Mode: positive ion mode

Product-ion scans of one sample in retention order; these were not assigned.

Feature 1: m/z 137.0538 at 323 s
110.037 ... 999 | 119.033 ... 876 | 109.079 ... 523 | 91.060 ... 430 | 115.969 ... 415 | 120.047 ... 415 | 92.023 ... 307 | 112.927 ... 200

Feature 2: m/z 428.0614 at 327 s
136.059 ... 999 | 283.109 ... 369 | 191.045 ... 321 | 426.170 ... 268 | 179.052 ... 214 | 187.074 ... 214 | 288.121 ... 214 | 375.969 ... 214 | 254.932 ... 208 | 124.036 ... 202 | 202.078 ... 202 | 355.120 ... 202 | 106.064 ... 196 | 311.127 ... 196 | 152.055 ... 190 | 159.077 ... 190 | 197.085 ... 190 | 313.150 ... 190 | 398.685 ... 190 | 406.657 ... 190 | 202.124 ... 184 | 215.081 ... 184 | 280.134 ... 184 | 282.005 ... 184 | 378.079 ... 184 | 178.064 ... 178 | 233.107 ... 178 | 266.082 ... 178 | 277.081 ... 178 | 295.111 ... 178 | 296.137 ... 178 | 300.128 ... 178 | 306.155 ... 178 | 366.047 ... 178 | 148.115 ... 172 | 259.018 ... 172

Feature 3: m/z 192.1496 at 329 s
133.065 ... 999 | 105.071 ... 813 | 135.045 ... 404 | 107.050 ... 337 | 133.083 ... 200 | 89.038 ... 161 | 106.073 ... 128 | 134.072 ... 122 | 103.058 ... 117 | 122.037 ... 67 | 137.056 ... 61 | 105.960 ... 55 | 176.109 ... 55 | 91.055 ... 53 | 139.056 ... 53 | 77.036 ... 50 | 102.946 ... 50 | 148.077 ... 50 | 79.052 ... 47 | 165.034 ... 41 | 133.101 ... 39 | 95.050 ... 38 | 175.100 ... 38 | 118.041 ... 36 | 111.107 ... 34 | 78.048 ... 33 | 178.107 ... 31 | 185.181 ... 31 | 149.105 ... 28 | 90.906 ... 25 | 147.079 ... 20

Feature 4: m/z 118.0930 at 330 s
118.095 ... 999 | 96.009 ... 629 | 106.035 ... 467 | 91.050 ... 451 | 105.038 ... 451 | 81.958 ... 177 | 86.862 ... 177

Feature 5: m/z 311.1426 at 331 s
165.054 ... 999 | 182.082 ... 727 | 91.056 ... 438 | 123.045 ... 315 | 136.073 ... 309 | 147.045 ... 220 | 202.085 ... 180 | 294.096 ... 177 | 248.090 ... 166 | 130.050 ... 160 | 192.139 ... 152 | 248.101 ... 149 | 84.044 ... 120 | 202.966 ... 117 | 293.142 ... 109 | 145.088 ... 106 | 226.116 ... 106 | 217.144 ... 97 | 141.070 ... 94 | 209.097 ... 94 | 232.134 ... 94 | 134.093 ... 92 | 157.073 ... 92 | 183.067 ... 92 | 251.000 ... 92 | 135.945 ... 89 | 247.168 ... 89 | 103.041 ... 86 | 218.864 ... 86 | 221.158 ... 83 | 296.206 ... 83 | 84.052 ... 80 | 152.091 ... 80 | 165.075 ... 80 | 187.084 ... 80 | 219.987 ... 80

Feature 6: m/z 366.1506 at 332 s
187.097 ... 999 | 191.078 ... 944 | 232.127 ... 944 | 121.074 ... 906 | 160.981 ... 795 | 173.119 ... 758 | 306.131 ... 703 | 186.064 ... 684 | 116.070 ... 666 | 190.071 ... 666 | 237.138 ... 647 | 79.052 ... 629 | 155.103 ... 629 | 219.102 ... 610 | 295.984 ... 610 | 227.897 ... 592 | 363.147 ... 592 | 158.061 ... 573 | 174.089 ... 573 | 210.072 ... 573 | 111.075 ... 555 | 183.116 ... 555 | 213.083 ... 555 | 221.058 ... 555 | 273.994 ... 555 | 323.066 ... 555 | 340.981 ... 555 | 347.148 ... 555 | 210.970 ... 536 | 112.040 ... 518 | 159.090 ... 518 | 196.011 ... 518 | 204.102 ... 518 | 231.071 ... 518 | 256.085 ... 518 | 325.172 ... 518

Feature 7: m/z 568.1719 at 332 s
550.129 ... 999 | 306.075 ... 371 | 177.033 ... 347 | 421.090 ... 313 | 551.128 ... 312 | 231.043 ... 269 | 140.016 ... 195 | 140.012 ... 123 | 168.008 ... 104 | 130.050 ... 95 | 92.015 ... 93 | 243.046 ... 86 | 245.066 ... 83 | 552.129 ... 78 | 160.010 ... 69 | 131.047 ... 67 | 422.088 ... 66 | 250.122 ... 65 | 201.037 ... 63 | 169.067 ... 62 | 181.061 ... 62 | 169.041 ... 61 | 199.071 ... 59 | 230.049 ... 57 | 550.201 ... 56 | 204.083 ... 55 | 288.067 ... 53 | 478.114 ... 51 | 553.126 ... 49 | 195.090 ... 47 | 534.616 ... 47 | 409.105 ... 45 | 551.182 ... 45 | 186.039 ... 44 | 311.119 ... 44 | 185.033 ... 43

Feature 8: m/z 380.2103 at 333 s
250.122 ... 999 | 362.173 ... 156 | 134.030 ... 138 | 362.190 ... 130 | 88.021 ... 95 | 232.109 ... 91 | 233.091 ... 89 | 251.122 ... 81 | 221.098 ... 78 | 149.077 ... 75 | 363.183 ... 73 | 205.097 ... 68 | 149.066 ... 64 | 141.100 ... 63 | 187.091 ... 59 | 276.923 ... 59 | 314.112 ... 59 | 155.078 ... 53 | 291.158 ... 51 | 309.385 ... 49 | 199.070 ... 46 | 249.081 ... 46 | 360.110 ... 46 | 374.957 ... 45 | 375.292 ... 45 | 233.101 ... 42 | 258.122 ... 42 | 240.908 ... 41 | 250.157 ... 41 | 373.719 ... 41 | 121.091 ... 40 | 338.124 ... 40 | 362.998 ... 40 | 324.080 ... 39 | 175.125 ... 38 | 251.155 ... 38

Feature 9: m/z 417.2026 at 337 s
415.196 ... 999 | 189.065 ... 797 | 232.113 ... 723 | 157.077 ... 701 | 86.059 ... 669 | 134.096 ... 659 | 204.065 ... 659 | 167.082 ... 595 | 187.088 ... 585 | 107.063 ... 553 | 269.119 ... 521 | 273.161 ... 521 | 288.133 ... 489 | 372.211 ... 489 | 399.141 ... 383 | 110.072 ... 372 | 370.129 ... 372 | 136.079 ... 361 | 148.057 ... 361 | 172.031 ... 351 | 318.021 ... 351 | 160.094 ... 340 | 353.012 ... 340 | 130.054 ... 330 | 190.082 ... 330 | 199.088 ... 330 | 199.125 ... 330 | 240.120 ... 330 | 186.080 ... 319 | 244.074 ... 319 | 264.108 ... 319 | 140.069 ... 308 | 200.053 ... 308 | 206.078 ... 308 | 234.137 ... 308 | 273.128 ... 308

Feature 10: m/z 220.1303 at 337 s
90.055 ... 999 | 184.098 ... 525 | 124.075 ... 394 | 202.107 ... 318 | 98.023 ... 296 | 142.087 ... 209 | 160.095 ... 179 | 116.036 ... 164 | 113.060 ... 150 | 85.065 ... 106 | 185.100 ... 89 | 176.982 ... 85 | 153.954 ... 78 | 166.085 ... 71 | 203.107 ... 70 | 91.056 ... 66 | 95.050 ... 65 | 98.032 ... 64 | 203.116 ... 57 | 174.112 ... 56 | 103.077 ... 54 | 156.104 ... 53 | 163.030 ... 51 | 96.079 ... 44 | 124.098 ... 43 | 103.069 ... 41 | 175.084 ... 41 | 112.072 ... 40 | 203.083 ... 39 | 130.087 ... 38 | 204.119 ... 37 | 175.095 ... 36 | 220.133 ... 36 | 180.977 ... 33 | 166.111 ... 31 | 114.982 ... 27

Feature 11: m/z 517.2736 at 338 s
250.119 ... 999 | 121.076 ... 326 | 232.108 ... 265 | 251.123 ... 117 | 233.092 ... 79 | 187.087 ... 45 | 233.111 ... 35 | 186.102 ... 34 | 122.080 ... 17 | 130.051 ... 16 | 84.046 ... 16 | 251.147 ... 15 | 252.125 ... 14 | 104.050 ... 14 | 234.094 ... 11

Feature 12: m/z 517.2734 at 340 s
250.120 ... 999 | 121.076 ... 310 | 232.107 ... 234 | 251.121 ... 112 | 233.109 ... 46 | 233.093 ... 39 | 187.085 ... 37 | 186.103 ... 30 | 130.051 ... 29 | 122.077 ... 23 | 104.049 ... 18 | 232.139 ... 13 | 252.123 ... 12 | 84.044 ... 11 | 499.237 ... 10
